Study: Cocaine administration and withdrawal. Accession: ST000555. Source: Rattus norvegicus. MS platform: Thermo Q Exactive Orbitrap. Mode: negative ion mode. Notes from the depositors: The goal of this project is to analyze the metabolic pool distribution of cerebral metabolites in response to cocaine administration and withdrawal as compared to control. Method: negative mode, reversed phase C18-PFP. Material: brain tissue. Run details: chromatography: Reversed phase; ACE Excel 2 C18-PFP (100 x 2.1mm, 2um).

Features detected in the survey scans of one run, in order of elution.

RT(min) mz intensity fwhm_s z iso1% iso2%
5.97 974.8 6.6e3 4 - - -
5.97 679.7 6.5e3 6 - - -
5.97 749.8 6.3e3 5 - - -
5.97 741.6 5.7e3 8 - - -
5.97 786.6 5.7e3 3 - - -
5.98 518.5 3.7e4 21 - - -
5.98 885.8 3.6e4 2 - - -
5.98 404.5 2.5e4 4 - - -
5.98 895.0 2.3e4 4 - - -
5.98 980.2 1.5e4 3 - - -
5.98 397.4 1.2e4 2 - - -
5.98 185.1 1.1e4 5 - - -
5.98 576.7 8.9e3 5 - - -
5.98 967.9 8.7e3 7 - - -
5.98 676.6 8.4e3 5 - - -
5.98 563.8 8.0e3 2 1 43 -
5.98 684.9 7.6e3 9 - - -
5.98 780.3 6.8e3 5 - - -
5.98 427.4 5.8e3 4 - - -
5.99 789.6 2.1e4 17 - - -
5.99 688.7 2.0e4 4 - - -
5.99 612.3 1.8e4 7 - - -
5.99 692.4 1.7e4 15 - - -
5.99 731.6 1.4e4 4 1 54 -
5.99 855.4 1.0e4 3 - - -
5.99 453.4 8.0e3 3 - - -
5.99 793.5 7.4e3 5 - - -
5.99 796.8 7.1e3 3 - - -
5.99 970.0 6.2e3 4 - - -
5.99 932.9 3.7e4 6 - - -
5.99 173.0 2.0e4 17 - - -
5.99 638.7 1.9e4 4 - - -
5.99 710.5 1.2e4 3 - - -
5.99 435.5 1.0e4 2 - - -
5.99 844.0 9.7e3 3 - - -
5.99 566.2 9.5e3 2 - - -
5.99 411.4 8.1e3 4 - - -
5.99 947.2 7.8e3 2 - - -
5.99 720.6 7.4e3 4 - - -
5.99 606.8 7.3e3 2 - - -
